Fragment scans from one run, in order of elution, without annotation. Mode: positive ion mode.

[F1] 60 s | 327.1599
mz 85.0233 intensity 9
mz 105.0206 intensity 12
mz 127.0368 intensity 9
mz 139.0404 intensity 9
mz 149.0378 intensity 12
mz 151.0399 intensity 11
mz 163.0568 intensity 48
mz 164.0723 intensity 13
mz 174.0644 intensity 9
mz 199.0389 intensity 10
mz 213.0555 intensity 15
mz 230.0977 intensity 14
mz 239.0732 intensity 11
mz 247.0703 intensity 15
mz 250.0921 intensity 12
mz 267.0970 intensity 13
mz 268.0168 intensity 11
mz 271.0942 intensity 38
mz 285.1149 intensity 18
mz 297.1102 intensity 14
mz 309.0616 intensity 11
mz 327.1572 intensity 100

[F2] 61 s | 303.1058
mz 153.0534 intensity 12
mz 156.1086 intensity 12
mz 158.9726 intensity 11
mz 176.1241 intensity 14
mz 182.0516 intensity 12
mz 193.0458 intensity 10
mz 206.0760 intensity 12
mz 207.2291 intensity 15
mz 217.0532 intensity 10
mz 238.1005 intensity 15
mz 239.9912 intensity 11
mz 259.1006 intensity 42
mz 260.0991 intensity 29
mz 271.0417 intensity 13
mz 279.0464 intensity 16
mz 282.0536 intensity 12
mz 284.0759 intensity 20
mz 290.0906 intensity 11
mz 294.2170 intensity 11
mz 295.0578 intensity 15
mz 301.1365 intensity 23
mz 303.1017 intensity 100

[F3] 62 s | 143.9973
mz 84.9605 intensity 88
mz 115.9657 intensity 82
mz 125.0266 intensity 38
mz 125.0638 intensity 100
mz 127.0394 intensity 56
mz 143.9951 intensity 65

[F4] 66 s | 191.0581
mz 118.0645 intensity 12
mz 127.0386 intensity 7
mz 128.0486 intensity 23
mz 129.0582 intensity 5
mz 146.0603 intensity 100
mz 147.0658 intensity 6
mz 148.0378 intensity 6
mz 151.0219 intensity 6
mz 158.9899 intensity 4
mz 169.0627 intensity 5
mz 170.0526 intensity 7
mz 173.0250 intensity 5
mz 176.9839 intensity 5

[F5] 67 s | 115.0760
mz 90.9461 intensity 9
mz 97.0684 intensity 17
mz 115.0779 intensity 100

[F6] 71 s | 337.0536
mz 81.0723 intensity 3
mz 83.0523 intensity 5
mz 105.0331 intensity 4
mz 127.0454 intensity 4
mz 147.0441 intensity 2
mz 157.0786 intensity 3
mz 161.0300 intensity 4
mz 171.0659 intensity 4
mz 173.0356 intensity 3
mz 173.0789 intensity 2
mz 176.0722 intensity 6
mz 178.0508 intensity 4
mz 184.0689 intensity 3
mz 196.0667 intensity 3
mz 207.0460 intensity 3
mz 245.0697 intensity 2
mz 263.0527 intensity 3
mz 273.1242 intensity 5
mz 274.0669 intensity 2
mz 311.0218 intensity 3
mz 319.1087 intensity 4
mz 337.0514 intensity 100

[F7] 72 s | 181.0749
mz 86.0588 intensity 9
mz 101.0087 intensity 10
mz 121.0620 intensity 15
mz 129.9835 intensity 7
mz 131.9727 intensity 7
mz 132.9553 intensity 6
mz 135.0686 intensity 100
mz 137.0313 intensity 11
mz 139.9638 intensity 9
mz 141.9639 intensity 7
mz 144.0729 intensity 10
mz 148.0454 intensity 10
mz 151.0801 intensity 8
mz 153.0520 intensity 7
mz 157.0562 intensity 10
mz 158.0718 intensity 53
mz 159.9689 intensity 43
mz 165.0544 intensity 12
mz 166.1102 intensity 12
mz 174.0251 intensity 12
mz 176.9850 intensity 6
mz 181.0787 intensity 15

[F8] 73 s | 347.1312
mz 109.1003 intensity 5
mz 120.0825 intensity 6
mz 145.0455 intensity 5
mz 155.0706 intensity 9
mz 165.0535 intensity 6
mz 169.1239 intensity 7
mz 174.9695 intensity 7
mz 181.0493 intensity 7
mz 183.0649 intensity 17
mz 191.1007 intensity 9
mz 194.9950 intensity 5
mz 209.9828 intensity 7
mz 225.0732 intensity 31
mz 226.0823 intensity 7
mz 246.0061 intensity 10
mz 266.0303 intensity 6
mz 285.1288 intensity 7
mz 330.1443 intensity 9
mz 332.0934 intensity 5
mz 345.1449 intensity 6
mz 345.1737 intensity 6
mz 347.1310 intensity 100

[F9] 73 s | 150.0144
mz 98.0386 intensity 18
mz 99.0050 intensity 26
mz 121.0333 intensity 24
mz 122.0144 intensity 19
mz 127.0714 intensity 26
mz 131.9868 intensity 14
mz 132.0039 intensity 19
mz 133.0134 intensity 19
mz 135.0453 intensity 18
mz 137.0076 intensity 11
mz 150.0153 intensity 100

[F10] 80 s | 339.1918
mz 106.9861 intensity 8
mz 119.0513 intensity 6
mz 126.0563 intensity 7
mz 130.0498 intensity 5
mz 144.0816 intensity 5
mz 145.0659 intensity 8
mz 146.0616 intensity 33
mz 147.0444 intensity 25
mz 157.0848 intensity 7
mz 175.0227 intensity 5
mz 179.0244 intensity 4
mz 180.1031 intensity 5
mz 188.0714 intensity 100
mz 189.0744 intensity 10
mz 205.0984 intensity 94
mz 206.0981 intensity 6
mz 210.0163 intensity 18
mz 243.0397 intensity 7
mz 274.0974 intensity 5
mz 295.1190 intensity 5
mz 337.0529 intensity 34
mz 337.0986 intensity 5

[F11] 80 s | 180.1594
mz 122.0396 intensity 100
mz 123.0386 intensity 60
mz 138.0967 intensity 78
mz 148.1079 intensity 78
mz 149.1210 intensity 45
mz 153.0873 intensity 50
mz 159.1190 intensity 60
mz 180.1619 intensity 70

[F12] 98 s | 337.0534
mz 86.0968 intensity 4
mz 109.0276 intensity 4
mz 119.0515 intensity 4
mz 127.0379 intensity 4
mz 129.0161 intensity 4
mz 142.0874 intensity 7
mz 147.0454 intensity 4
mz 153.0571 intensity 6
mz 159.1431 intensity 4
mz 162.1366 intensity 4
mz 177.0526 intensity 8
mz 182.0894 intensity 4
mz 185.0939 intensity 4
mz 196.9810 intensity 4
mz 199.1537 intensity 4
mz 213.0701 intensity 6
mz 270.0879 intensity 4
mz 279.1358 intensity 4
mz 298.0995 intensity 4
mz 318.1660 intensity 6
mz 335.1022 intensity 4
mz 337.0531 intensity 100

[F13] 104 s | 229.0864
mz 86.0954 intensity 7
mz 118.0726 intensity 2
mz 121.1030 intensity 2
mz 126.0287 intensity 3
mz 135.0648 intensity 3
mz 136.0713 intensity 3
mz 145.0667 intensity 2
mz 156.0945 intensity 2
mz 159.0437 intensity 4
mz 159.0847 intensity 2
mz 163.9415 intensity 2
mz 171.0453 intensity 2
mz 173.0397 intensity 2
mz 173.0982 intensity 3
mz 175.0389 intensity 10
mz 187.0380 intensity 2
mz 201.0542 intensity 3
mz 211.9718 intensity 2
mz 213.0576 intensity 21
mz 214.0631 intensity 5
mz 215.0657 intensity 3
mz 229.0870 intensity 100

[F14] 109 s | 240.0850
mz 83.0859 intensity 11
mz 124.0147 intensity 13
mz 142.9660 intensity 10
mz 143.0027 intensity 9
mz 147.0434 intensity 10
mz 155.9771 intensity 9
mz 158.0355 intensity 11
mz 159.0457 intensity 10
mz 160.9917 intensity 11
mz 185.0400 intensity 12
mz 188.9722 intensity 9
mz 196.0937 intensity 16
mz 198.0491 intensity 14
mz 202.9998 intensity 9
mz 203.0365 intensity 12
mz 204.0318 intensity 11
mz 216.9184 intensity 11
mz 221.1133 intensity 18
mz 222.0300 intensity 11
mz 225.1590 intensity 15
mz 231.0158 intensity 10
mz 240.0870 intensity 100

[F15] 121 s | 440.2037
mz 126.0239 intensity 8
mz 135.1149 intensity 9
mz 159.0033 intensity 12
mz 177.0566 intensity 7
mz 185.0972 intensity 9
mz 204.0665 intensity 35
mz 205.0707 intensity 6
mz 216.1011 intensity 7
mz 218.0795 intensity 34
mz 219.0756 intensity 9
mz 258.1100 intensity 46
mz 259.0630 intensity 11
mz 259.1158 intensity 15
mz 276.1234 intensity 12
mz 277.1206 intensity 7
mz 289.0521 intensity 17
mz 396.2149 intensity 62
mz 397.2189 intensity 18
mz 437.2450 intensity 8
mz 438.1299 intensity 10
mz 438.1752 intensity 90
mz 440.2047 intensity 100

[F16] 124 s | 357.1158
mz 178.0251 intensity 3
mz 193.0504 intensity 57
mz 194.0532 intensity 7
mz 195.0556 intensity 2
mz 271.1142 intensity 2
mz 289.0548 intensity 7
mz 313.1276 intensity 5
mz 355.1040 intensity 4
mz 357.1149 intensity 100

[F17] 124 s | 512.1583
mz 85.0273 intensity 5
mz 127.0400 intensity 6
mz 145.0490 intensity 6
mz 149.0592 intensity 4
mz 167.0681 intensity 4
mz 175.0372 intensity 7
mz 176.0416 intensity 5
mz 178.0259 intensity 5
mz 183.0669 intensity 5
mz 184.0671 intensity 6
mz 185.0706 intensity 6
mz 193.0480 intensity 12
mz 208.0642 intensity 4
mz 209.0815 intensity 6
mz 229.0458 intensity 4
mz 229.0867 intensity 100
mz 230.0886 intensity 13
mz 321.0580 intensity 5
mz 325.1090 intensity 4
mz 391.1420 intensity 15
mz 509.1489 intensity 4
mz 510.2079 intensity 5

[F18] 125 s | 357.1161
mz 147.0402 intensity 4
mz 149.0611 intensity 3
mz 157.1019 intensity 2
mz 161.0357 intensity 3
mz 173.0858 intensity 2
mz 177.0559 intensity 4
mz 178.0248 intensity 2
mz 193.0485 intensity 47
mz 194.0503 intensity 7
mz 197.1218 intensity 5
mz 199.1806 intensity 2
mz 201.0082 intensity 2
mz 222.0725 intensity 3
mz 227.0541 intensity 2
mz 227.1801 intensity 3
mz 244.1328 intensity 3
mz 262.1445 intensity 2
mz 271.0979 intensity 2
mz 313.1286 intensity 3
mz 320.1869 intensity 4
mz 355.1030 intensity 6
mz 357.1169 intensity 100

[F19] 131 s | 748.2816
mz 127.0306 intensity 9
mz 173.0960 intensity 7
mz 175.0335 intensity 12
mz 193.0494 intensity 26
mz 207.0667 intensity 71
mz 218.1169 intensity 22
mz 231.0978 intensity 8
mz 237.1097 intensity 9
mz 249.1134 intensity 12
mz 277.0952 intensity 8
mz 280.0988 intensity 12
mz 322.1052 intensity 8
mz 380.1718 intensity 100
mz 381.1723 intensity 18
mz 455.1697 intensity 9
mz 531.1880 intensity 8
mz 543.1924 intensity 9
mz 586.2276 intensity 69
mz 728.2497 intensity 8
mz 745.2441 intensity 8
mz 746.2540 intensity 11
mz 748.2794 intensity 83

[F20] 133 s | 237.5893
mz 127.0329 intensity 25
mz 147.0437 intensity 3
mz 175.0393 intensity 14
mz 186.1066 intensity 26
mz 187.0382 intensity 10
mz 203.0710 intensity 100
mz 204.0747 intensity 14
mz 230.0963 intensity 49
mz 231.0986 intensity 9

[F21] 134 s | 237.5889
mz 91.0544 intensity 4
mz 127.0323 intensity 32
mz 128.0365 intensity 3
mz 147.0458 intensity 5
mz 147.0796 intensity 3
mz 175.0387 intensity 22
mz 185.1005 intensity 4
mz 186.1068 intensity 38
mz 187.0394 intensity 9
mz 187.1144 intensity 4
mz 188.0448 intensity 4
mz 203.0709 intensity 100
mz 204.0732 intensity 15
mz 219.1024 intensity 8
mz 230.0963 intensity 53
mz 231.0961 intensity 6
mz 232.0935 intensity 6

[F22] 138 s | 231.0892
mz 115.0514 intensity 18
mz 119.0850 intensity 16
mz 143.0825 intensity 18
mz 147.0772 intensity 20
mz 149.1308 intensity 20
mz 150.0937 intensity 18
mz 159.0421 intensity 37
mz 159.0705 intensity 23
mz 160.0436 intensity 20
mz 163.1536 intensity 18
mz 173.1016 intensity 27
mz 175.0425 intensity 41
mz 178.1359 intensity 17
mz 179.0507 intensity 20
mz 195.0708 intensity 17
mz 200.0928 intensity 29
mz 209.0922 intensity 16
mz 213.0987 intensity 20
mz 214.0637 intensity 21
mz 215.0659 intensity 16
mz 222.0848 intensity 26
mz 231.0902 intensity 100

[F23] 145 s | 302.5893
mz 85.0281 intensity 21
mz 87.0431 intensity 17
mz 105.0346 intensity 96
mz 123.1183 intensity 17
mz 145.0501 intensity 15
mz 159.0001 intensity 38
mz 161.0174 intensity 15
mz 170.0345 intensity 23
mz 177.0101 intensity 15
mz 191.0402 intensity 31
mz 219.0152 intensity 57
mz 220.0411 intensity 19
mz 224.1101 intensity 55
mz 237.0290 intensity 44
mz 238.0248 intensity 15
mz 255.1169 intensity 21
mz 263.0802 intensity 18
mz 266.0852 intensity 20
mz 279.0401 intensity 67
mz 280.0605 intensity 34
mz 284.0661 intensity 19
mz 298.0739 intensity 100

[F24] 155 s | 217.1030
mz 116.0488 intensity 3
mz 121.0651 intensity 100
mz 122.0700 intensity 4
mz 134.0600 intensity 98
mz 135.0646 intensity 6
mz 152.0722 intensity 4
mz 217.1022 intensity 11

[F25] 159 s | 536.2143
mz 105.0348 intensity 19
mz 123.1154 intensity 7
mz 134.0616 intensity 28
mz 153.1239 intensity 9
mz 160.0750 intensity 8
mz 175.0387 intensity 30
mz 181.0502 intensity 33
mz 192.0649 intensity 25
mz 193.0563 intensity 12
mz 207.0653 intensity 17
mz 224.1079 intensity 100
mz 225.1109 intensity 19
mz 227.0765 intensity 13
mz 242.1171 intensity 55
mz 243.1217 intensity 10
mz 245.0815 intensity 57
mz 246.0841 intensity 7
mz 296.1135 intensity 7
mz 305.2486 intensity 7
mz 343.1015 intensity 10
mz 533.2884 intensity 14
mz 534.2877 intensity 8

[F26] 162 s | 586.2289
mz 119.0493 intensity 4
mz 147.0443 intensity 7
mz 174.0909 intensity 5
mz 175.0394 intensity 17
mz 200.1067 intensity 4
mz 207.0648 intensity 27
mz 208.0742 intensity 3
mz 218.1186 intensity 25
mz 219.1243 intensity 3
mz 228.0998 intensity 3
mz 261.0747 intensity 4
mz 336.1425 intensity 3
mz 380.1701 intensity 89
mz 381.1751 intensity 21
mz 382.1806 intensity 3
mz 586.2281 intensity 100

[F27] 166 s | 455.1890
mz 110.9777 intensity 5
mz 127.0392 intensity 6
mz 133.1039 intensity 6
mz 145.0421 intensity 4
mz 145.0852 intensity 4
mz 273.1303 intensity 4
mz 292.0787 intensity 8
mz 294.1732 intensity 5
mz 307.1364 intensity 6
mz 309.1401 intensity 7
mz 315.1397 intensity 6
mz 351.1390 intensity 4
mz 369.0682 intensity 5
mz 369.1503 intensity 73
mz 370.1595 intensity 12
mz 406.2320 intensity 5
mz 427.2177 intensity 4
mz 436.1867 intensity 8
mz 450.2813 intensity 4
mz 453.1619 intensity 7
mz 453.1849 intensity 8
mz 455.1893 intensity 100

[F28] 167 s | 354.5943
mz 139.0069 intensity 10
mz 151.1114 intensity 12
mz 153.0229 intensity 11
mz 165.0580 intensity 11
mz 169.9336 intensity 13
mz 177.0534 intensity 15
mz 186.0198 intensity 11
mz 189.0917 intensity 27
mz 208.0686 intensity 15
mz 219.0590 intensity 10
mz 225.0100 intensity 9
mz 229.0502 intensity 9
mz 245.1182 intensity 9
mz 264.0457 intensity 9
mz 291.0775 intensity 9
mz 302.1010 intensity 11
mz 303.0861 intensity 54
mz 325.0812 intensity 46
mz 334.0819 intensity 100
mz 337.0804 intensity 12
mz 341.0402 intensity 12
mz 343.0904 intensity 45

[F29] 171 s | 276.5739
mz 98.9767 intensity 10
mz 143.0042 intensity 9
mz 147.0454 intensity 14
mz 175.0376 intensity 44
mz 177.0085 intensity 7
mz 201.0417 intensity 8
mz 203.0263 intensity 21
mz 203.0735 intensity 10
mz 205.0552 intensity 7
mz 207.0637 intensity 100
mz 208.0721 intensity 9
mz 213.0329 intensity 7
mz 221.0378 intensity 19
mz 222.0478 intensity 31
mz 231.0570 intensity 11
mz 235.0575 intensity 7
mz 256.0596 intensity 26
mz 257.0863 intensity 12
mz 257.1361 intensity 12
mz 259.0522 intensity 8
mz 263.0443 intensity 13
mz 265.0652 intensity 31

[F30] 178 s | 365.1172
mz 137.0622 intensity 7
mz 174.0555 intensity 22
mz 185.0514 intensity 4
mz 186.0534 intensity 5
mz 207.0617 intensity 3
mz 216.1019 intensity 5
mz 226.0873 intensity 6
mz 244.0960 intensity 100
mz 245.1021 intensity 15
mz 337.0610 intensity 4
mz 346.0587 intensity 5
mz 347.0782 intensity 4
mz 355.0653 intensity 5
mz 359.1587 intensity 3
mz 365.1149 intensity 28

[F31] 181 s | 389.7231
mz 86.0956 intensity 8
mz 121.0636 intensity 9
mz 130.0704 intensity 9
mz 137.0975 intensity 17
mz 159.0906 intensity 10
mz 160.0926 intensity 9
mz 161.0967 intensity 22
mz 165.0904 intensity 28
mz 175.0368 intensity 12
mz 179.1055 intensity 8
mz 185.1014 intensity 9
mz 207.0953 intensity 11
mz 229.0872 intensity 22
mz 237.1370 intensity 7
mz 254.1620 intensity 12
mz 340.7078 intensity 8
mz 354.2018 intensity 10
mz 374.8304 intensity 8
mz 375.7197 intensity 17
mz 376.2199 intensity 10
mz 388.1436 intensity 9
mz 389.7254 intensity 100

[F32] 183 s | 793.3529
mz 145.0430 intensity 10
mz 149.0975 intensity 12
mz 167.0712 intensity 19
mz 171.0816 intensity 10
mz 173.0984 intensity 11
mz 175.0388 intensity 13
mz 183.1493 intensity 13
mz 207.0631 intensity 48
mz 209.0736 intensity 11
mz 211.1414 intensity 14
mz 249.0986 intensity 11
mz 269.1267 intensity 9
mz 335.1390 intensity 14
mz 387.1239 intensity 12
mz 395.1732 intensity 11
mz 418.1750 intensity 10
mz 483.1657 intensity 10
mz 775.3517 intensity 17
mz 776.3351 intensity 12
mz 790.2696 intensity 10
mz 791.3250 intensity 13
mz 793.3519 intensity 100

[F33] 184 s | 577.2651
mz 127.0406 intensity 13
mz 145.0302 intensity 20
mz 147.1172 intensity 11
mz 157.1027 intensity 13
mz 175.0362 intensity 20
mz 177.0563 intensity 100
mz 178.0524 intensity 14
mz 179.0558 intensity 12
mz 205.0824 intensity 10
mz 207.0667 intensity 41
mz 208.0643 intensity 10
mz 208.0941 intensity 15
mz 214.1163 intensity 10
mz 223.0946 intensity 11
mz 284.1631 intensity 10
mz 328.1569 intensity 26
mz 329.1571 intensity 14
mz 337.1030 intensity 13
mz 344.1947 intensity 12
mz 439.2157 intensity 12
mz 557.2169 intensity 11
mz 575.1930 intensity 12

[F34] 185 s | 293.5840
mz 98.9708 intensity 16
mz 105.0336 intensity 100
mz 116.9865 intensity 35
mz 127.0465 intensity 17
mz 157.0161 intensity 27
mz 159.0015 intensity 24
mz 159.1262 intensity 15
mz 175.0309 intensity 58
mz 177.0087 intensity 23
mz 189.0557 intensity 32
mz 207.0167 intensity 19
mz 219.0197 intensity 55
mz 224.1052 intensity 92
mz 235.0574 intensity 32
mz 237.0269 intensity 22
mz 243.0142 intensity 21
mz 261.0216 intensity 19
mz 261.1093 intensity 16
mz 269.0754 intensity 17
mz 271.1127 intensity 26
mz 279.0423 intensity 18
mz 284.0534 intensity 40

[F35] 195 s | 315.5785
mz 98.9749 intensity 12
mz 137.0617 intensity 51
mz 149.0599 intensity 62
mz 157.0421 intensity 13
mz 158.0637 intensity 16
mz 165.0556 intensity 100
mz 170.0231 intensity 12
mz 172.0810 intensity 12
mz 207.0667 intensity 16
mz 220.1007 intensity 13
mz 234.9451 intensity 13
mz 258.0419 intensity 23
mz 275.0855 intensity 13
mz 280.0276 intensity 23
mz 283.0391 intensity 12
mz 284.0679 intensity 12
mz 294.1257 intensity 13
mz 295.0724 intensity 32
mz 298.0356 intensity 26
mz 301.0564 intensity 13
mz 304.0665 intensity 71
mz 313.0703 intensity 13

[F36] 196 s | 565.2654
mz 147.0451 intensity 20
mz 167.0691 intensity 16
mz 175.0399 intensity 18
mz 177.0534 intensity 46
mz 183.1142 intensity 16
mz 194.1064 intensity 17
mz 196.1255 intensity 18
mz 207.0654 intensity 100
mz 208.0652 intensity 19
mz 213.1274 intensity 19
mz 224.1060 intensity 25
mz 256.1337 intensity 78
mz 265.0843 intensity 14
mz 274.1467 intensity 31
mz 337.0951 intensity 15
mz 343.1933 intensity 18
mz 351.1017 intensity 18
mz 369.1277 intensity 20
mz 371.1769 intensity 13
mz 487.1512 intensity 14
mz 487.2298 intensity 14
mz 548.2467 intensity 16

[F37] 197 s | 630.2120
mz 119.0485 intensity 4
mz 127.0385 intensity 5
mz 147.0448 intensity 51
mz 148.0449 intensity 6
mz 175.0385 intensity 21
mz 177.0550 intensity 4
mz 189.0526 intensity 4
mz 207.0652 intensity 100
mz 208.0672 intensity 23
mz 210.0853 intensity 4
mz 213.0921 intensity 5
mz 219.0121 intensity 4
mz 219.0635 intensity 9
mz 229.0897 intensity 5
mz 261.0880 intensity 4
mz 262.1095 intensity 9
mz 263.0841 intensity 4
mz 369.1173 intensity 12
mz 409.1086 intensity 7
mz 515.1607 intensity 6
mz 622.3704 intensity 4
mz 630.2148 intensity 17

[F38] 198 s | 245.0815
mz 105.0478 intensity 9
mz 106.0685 intensity 11
mz 119.0498 intensity 8
mz 128.0547 intensity 8
mz 131.0456 intensity 16
mz 147.0447 intensity 32
mz 147.0738 intensity 9
mz 169.0696 intensity 9
mz 170.9919 intensity 8
mz 175.0390 intensity 79
mz 177.0546 intensity 11
mz 187.0443 intensity 19
mz 189.0526 intensity 39
mz 203.0693 intensity 8
mz 204.0716 intensity 8
mz 210.0534 intensity 8
mz 213.0751 intensity 9
mz 221.0286 intensity 14
mz 227.0764 intensity 9
mz 229.0806 intensity 21
mz 236.1048 intensity 10
mz 245.0838 intensity 100

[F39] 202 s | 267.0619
mz 93.0703 intensity 6
mz 101.0585 intensity 6
mz 145.0655 intensity 6
mz 148.0874 intensity 7
mz 166.0746 intensity 10
mz 168.0679 intensity 5
mz 173.0667 intensity 9
mz 184.0760 intensity 10
mz 188.0756 intensity 7
mz 191.0684 intensity 19
mz 202.0346 intensity 10
mz 205.1305 intensity 6
mz 210.0973 intensity 8
mz 218.0908 intensity 7
mz 220.0644 intensity 10
mz 226.1199 intensity 6
mz 231.1551 intensity 7
mz 249.1101 intensity 7
mz 249.1526 intensity 9
mz 267.0630 intensity 100

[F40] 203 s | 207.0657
mz 119.0492 intensity 11
mz 120.0529 intensity 12
mz 121.0308 intensity 10
mz 124.0926 intensity 9
mz 132.0201 intensity 7
mz 133.0273 intensity 8
mz 145.0254 intensity 7
mz 147.0438 intensity 22
mz 149.0242 intensity 7
mz 149.0484 intensity 9
mz 151.0302 intensity 8
mz 157.0391 intensity 7
mz 175.0380 intensity 30
mz 179.0289 intensity 7
mz 182.9774 intensity 6
mz 184.9670 intensity 21
mz 185.0179 intensity 7
mz 197.0675 intensity 12
mz 207.0677 intensity 100

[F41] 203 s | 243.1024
mz 99.0792 intensity 6
mz 116.0641 intensity 9
mz 130.0710 intensity 7
mz 131.0036 intensity 7
mz 131.0584 intensity 11
mz 141.0517 intensity 7
mz 155.0602 intensity 9
mz 155.0829 intensity 8
mz 156.0866 intensity 7
mz 168.0822 intensity 7
mz 173.0357 intensity 6
mz 175.0436 intensity 15
mz 182.0597 intensity 15
mz 187.0381 intensity 14
mz 189.0543 intensity 30
mz 196.0873 intensity 8
mz 202.0561 intensity 10
mz 212.0455 intensity 6
mz 212.0839 intensity 7
mz 215.0717 intensity 7
mz 224.1355 intensity 8
mz 243.0996 intensity 100

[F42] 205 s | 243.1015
mz 131.0468 intensity 25
mz 145.0690 intensity 10
mz 148.1501 intensity 20
mz 158.0746 intensity 15
mz 169.0721 intensity 11
mz 174.0606 intensity 17
mz 175.0377 intensity 20
mz 175.0742 intensity 11
mz 176.0363 intensity 19
mz 177.0571 intensity 22
mz 186.0678 intensity 12
mz 189.0535 intensity 33
mz 190.0594 intensity 19
mz 190.0953 intensity 14
mz 201.0589 intensity 28
mz 203.0707 intensity 12
mz 213.0610 intensity 20
mz 214.0573 intensity 25
mz 228.0666 intensity 14
mz 230.0543 intensity 12
mz 233.0724 intensity 11
mz 243.0997 intensity 100

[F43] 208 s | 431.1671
mz 133.0782 intensity 5
mz 153.0869 intensity 5
mz 153.1332 intensity 5
mz 164.1580 intensity 5
mz 165.0270 intensity 7
mz 169.0998 intensity 7
mz 183.1126 intensity 100
mz 184.1191 intensity 5
mz 203.0569 intensity 6
mz 223.9247 intensity 5
mz 230.0472 intensity 5
mz 231.0533 intensity 20
mz 259.0465 intensity 7
mz 272.0898 intensity 12
mz 274.0716 intensity 70
mz 327.2157 intensity 5
mz 347.6851 intensity 5
mz 375.6920 intensity 6
mz 413.0903 intensity 5
mz 413.1618 intensity 6
mz 423.1981 intensity 5
mz 428.1415 intensity 5

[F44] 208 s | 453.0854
mz 175.0401 intensity 11
mz 187.0391 intensity 11
mz 203.0707 intensity 100
mz 204.0744 intensity 11
mz 245.0810 intensity 52
mz 246.0840 intensity 7
mz 453.0857 intensity 5

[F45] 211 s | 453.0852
mz 175.0396 intensity 12
mz 187.0385 intensity 10
mz 203.0707 intensity 100
mz 204.0760 intensity 13
mz 245.0805 intensity 40
mz 246.0839 intensity 3
mz 288.0873 intensity 18
mz 289.0894 intensity 10
mz 450.1409 intensity 4
mz 451.1483 intensity 5

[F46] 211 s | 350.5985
mz 137.0558 intensity 31
mz 195.0215 intensity 17
mz 201.0562 intensity 18
mz 243.1013 intensity 27
mz 244.1045 intensity 38
mz 250.0652 intensity 18
mz 256.0793 intensity 18
mz 258.0933 intensity 19
mz 266.0984 intensity 18
mz 272.0659 intensity 50
mz 277.0867 intensity 18
mz 281.0696 intensity 55
mz 305.0780 intensity 26
mz 314.1192 intensity 21
mz 315.0793 intensity 100
mz 321.0822 intensity 20
mz 324.0871 intensity 51
mz 325.1038 intensity 62
mz 330.0920 intensity 21
mz 333.1373 intensity 23
mz 337.1043 intensity 17
mz 344.1629 intensity 19

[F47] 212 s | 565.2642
mz 167.0689 intensity 35
mz 175.0397 intensity 13
mz 207.0653 intensity 48
mz 219.1019 intensity 16
mz 259.0982 intensity 11
mz 339.1946 intensity 13
mz 357.2030 intensity 14
mz 369.1229 intensity 13
mz 417.2260 intensity 11
mz 423.2194 intensity 15
mz 427.2116 intensity 18
mz 441.2280 intensity 36
mz 445.2234 intensity 31
mz 451.2171 intensity 16
mz 459.2378 intensity 100
mz 460.2417 intensity 29
mz 469.2159 intensity 22
mz 487.2299 intensity 53
mz 488.2319 intensity 21
mz 505.2358 intensity 17
mz 563.1408 intensity 26
mz 565.2583 intensity 65

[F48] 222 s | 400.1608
mz 134.0607 intensity 100
mz 135.0652 intensity 5
mz 152.0719 intensity 8
mz 296.1120 intensity 21
mz 400.1604 intensity 18

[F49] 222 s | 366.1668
mz 98.9764 intensity 23
mz 159.1209 intensity 11
mz 195.0193 intensity 20
mz 205.0696 intensity 14
mz 220.0904 intensity 12
mz 229.0994 intensity 31
mz 238.1027 intensity 15
mz 241.0941 intensity 14
mz 243.0674 intensity 14
mz 250.1093 intensity 17
mz 259.1073 intensity 36
mz 263.1013 intensity 18
mz 268.1217 intensity 12
mz 271.1154 intensity 21
mz 272.0979 intensity 29
mz 279.1076 intensity 17
mz 281.1029 intensity 14
mz 289.1231 intensity 16
mz 293.1165 intensity 13
mz 323.1168 intensity 12
mz 353.1341 intensity 23
mz 366.1645 intensity 100

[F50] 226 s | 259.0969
mz 121.0333 intensity 3
mz 161.0587 intensity 3
mz 174.0567 intensity 9
mz 177.0536 intensity 3
mz 184.0758 intensity 8
mz 189.0556 intensity 9
mz 189.0762 intensity 4
mz 201.0547 intensity 3
mz 202.0290 intensity 3
mz 203.0708 intensity 3
mz 205.0485 intensity 13
mz 215.0437 intensity 3
mz 217.0473 intensity 8
mz 226.1247 intensity 26
mz 227.0678 intensity 7
mz 227.1266 intensity 4
mz 229.0522 intensity 12
mz 230.0570 intensity 4
mz 231.0655 intensity 4
mz 244.0719 intensity 7
mz 252.9575 intensity 3
mz 259.0986 intensity 100

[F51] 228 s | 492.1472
mz 105.0261 intensity 8
mz 134.0381 intensity 8
mz 149.1032 intensity 8
mz 163.1516 intensity 7
mz 175.0433 intensity 8
mz 186.0533 intensity 9
mz 202.0546 intensity 10
mz 203.1086 intensity 7
mz 229.0913 intensity 16
mz 244.0981 intensity 26
mz 245.0825 intensity 100
mz 246.0868 intensity 14
mz 267.0506 intensity 12
mz 309.1080 intensity 8
mz 361.0768 intensity 8
mz 406.1438 intensity 7
mz 429.1385 intensity 12
mz 432.6513 intensity 8
mz 447.2198 intensity 8
mz 471.1664 intensity 9
mz 489.6811 intensity 8
mz 492.1500 intensity 45

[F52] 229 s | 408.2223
mz 111.0441 intensity 17
mz 143.0822 intensity 8
mz 175.0482 intensity 8
mz 187.0974 intensity 100
mz 188.1050 intensity 12
mz 209.1194 intensity 15
mz 214.1237 intensity 12
mz 215.0387 intensity 9
mz 228.1022 intensity 11
mz 245.0821 intensity 15
mz 245.1375 intensity 38
mz 278.0999 intensity 8
mz 302.0073 intensity 8
mz 315.2296 intensity 8
mz 328.1116 intensity 8
mz 356.0826 intensity 8
mz 361.1071 intensity 8
mz 363.1523 intensity 9
mz 365.1484 intensity 8
mz 373.1871 intensity 54
mz 376.1187 intensity 10
mz 378.1440 intensity 9

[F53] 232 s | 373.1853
mz 111.0459 intensity 16
mz 141.0889 intensity 11
mz 161.0937 intensity 11
mz 173.1307 intensity 14
mz 174.0952 intensity 11
mz 187.0985 intensity 41
mz 189.0561 intensity 13
mz 207.1031 intensity 9
mz 227.1154 intensity 9
mz 241.0423 intensity 11
mz 261.1182 intensity 13
mz 269.0374 intensity 9
mz 317.1300 intensity 9
mz 321.1147 intensity 15
mz 325.9160 intensity 11
mz 327.1565 intensity 20
mz 328.1133 intensity 16
mz 331.1310 intensity 13
mz 355.1694 intensity 11
mz 359.0618 intensity 9
mz 371.2846 intensity 11
mz 373.1838 intensity 100

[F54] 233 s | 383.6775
mz 86.0965 intensity 2
mz 164.0434 intensity 2
mz 205.1039 intensity 2
mz 217.0914 intensity 3
mz 229.1131 intensity 2
mz 265.1264 intensity 2
mz 312.1461 intensity 2
mz 313.1384 intensity 2
mz 323.1424 intensity 2
mz 341.1712 intensity 2
mz 354.6753 intensity 2
mz 360.6722 intensity 3
mz 361.1751 intensity 2
mz 368.6764 intensity 7
mz 369.1797 intensity 5
mz 369.6822 intensity 4
mz 370.1765 intensity 3
mz 374.6691 intensity 17
mz 375.1735 intensity 6
mz 375.6773 intensity 4
mz 376.1876 intensity 2
mz 383.6771 intensity 100

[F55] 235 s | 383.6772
mz 109.0257 intensity 2
mz 169.1000 intensity 3
mz 182.0288 intensity 3
mz 202.0935 intensity 2
mz 207.0491 intensity 2
mz 208.0835 intensity 2
mz 240.0320 intensity 2
mz 242.0968 intensity 2
mz 273.7234 intensity 2
mz 279.1103 intensity 2
mz 313.1424 intensity 3
mz 314.1443 intensity 3
mz 338.6854 intensity 2
mz 340.1632 intensity 2
mz 341.1724 intensity 2
mz 360.6742 intensity 3
mz 361.1749 intensity 4
mz 368.6668 intensity 3
mz 374.6710 intensity 7
mz 375.1813 intensity 5
mz 375.6677 intensity 3
mz 383.6766 intensity 100

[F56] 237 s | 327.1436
mz 97.0191 intensity 4
mz 143.0749 intensity 4
mz 157.0666 intensity 4
mz 173.0946 intensity 4
mz 194.0348 intensity 4
mz 195.0632 intensity 4
mz 201.0856 intensity 4
mz 203.0358 intensity 5
mz 213.0784 intensity 7
mz 214.1301 intensity 5
mz 223.0898 intensity 13
mz 239.0707 intensity 8
mz 271.1003 intensity 6
mz 285.1115 intensity 7
mz 286.1098 intensity 5
mz 293.1011 intensity 5
mz 302.1169 intensity 4
mz 311.0295 intensity 4
mz 317.0992 intensity 6
mz 321.0641 intensity 4
mz 325.1092 intensity 6
mz 327.1430 intensity 100

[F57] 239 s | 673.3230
mz 133.1006 intensity 30
mz 135.1151 intensity 29
mz 158.1126 intensity 24
mz 159.1194 intensity 20
mz 162.0181 intensity 32
mz 165.0868 intensity 22
mz 177.0546 intensity 29
mz 179.0487 intensity 65
mz 197.1316 intensity 33
mz 215.1380 intensity 24
mz 233.0533 intensity 32
mz 259.0845 intensity 21
mz 308.0960 intensity 34
mz 325.2192 intensity 47
mz 345.2195 intensity 30
mz 347.2148 intensity 53
mz 348.2226 intensity 30
mz 465.3007 intensity 33
mz 533.2419 intensity 30
mz 671.2160 intensity 21
mz 671.2633 intensity 26
mz 673.3163 intensity 100

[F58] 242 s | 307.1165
mz 99.0401 intensity 11
mz 105.0488 intensity 15
mz 109.0676 intensity 9
mz 145.0630 intensity 10
mz 159.0292 intensity 14
mz 172.0914 intensity 9
mz 173.0104 intensity 9
mz 174.0285 intensity 8
mz 174.9743 intensity 12
mz 175.0504 intensity 12
mz 175.1402 intensity 11
mz 178.0295 intensity 20
mz 203.1781 intensity 9
mz 221.0435 intensity 100
mz 222.0506 intensity 17
mz 232.1051 intensity 9
mz 243.0983 intensity 13
mz 261.1625 intensity 15
mz 275.0498 intensity 11
mz 283.0541 intensity 9
mz 305.1009 intensity 9
mz 307.1160 intensity 45

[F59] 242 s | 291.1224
mz 107.0879 intensity 13
mz 131.0843 intensity 12
mz 133.0683 intensity 11
mz 141.0738 intensity 11
mz 144.0838 intensity 10
mz 153.0392 intensity 12
mz 185.0966 intensity 11
mz 191.0334 intensity 43
mz 192.0456 intensity 9
mz 202.0251 intensity 13
mz 217.0492 intensity 42
mz 219.0592 intensity 15
mz 227.0939 intensity 11
mz 239.9973 intensity 14
mz 245.0793 intensity 34
mz 248.1284 intensity 11
mz 259.0497 intensity 13
mz 259.0620 intensity 15
mz 269.0872 intensity 21
mz 275.0977 intensity 13
mz 289.1831 intensity 12
mz 291.1209 intensity 100

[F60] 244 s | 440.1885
mz 85.0305 intensity 6
mz 87.0429 intensity 5
mz 97.0348 intensity 6
mz 127.0341 intensity 7
mz 145.0482 intensity 10
mz 158.9973 intensity 5
mz 161.1362 intensity 11
mz 189.0144 intensity 5
mz 201.0900 intensity 5
mz 267.1060 intensity 6
mz 315.0941 intensity 5
mz 337.1643 intensity 5
mz 350.1636 intensity 5
mz 359.1607 intensity 6
mz 383.1503 intensity 15
mz 397.1402 intensity 5
mz 398.1710 intensity 5
mz 399.1996 intensity 8
mz 434.1612 intensity 6
mz 435.1974 intensity 7
mz 438.1521 intensity 8
mz 440.1855 intensity 100

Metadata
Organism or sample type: Citrus sinensis
Acquired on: maXis 4G
Preparation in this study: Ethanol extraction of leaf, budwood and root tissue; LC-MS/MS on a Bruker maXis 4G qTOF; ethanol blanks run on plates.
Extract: ethanol
Disease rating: 3
Material: Leaf
Strain: Valencia scion
Genotype: rootstock Swingle
Setting: orchard grove
Data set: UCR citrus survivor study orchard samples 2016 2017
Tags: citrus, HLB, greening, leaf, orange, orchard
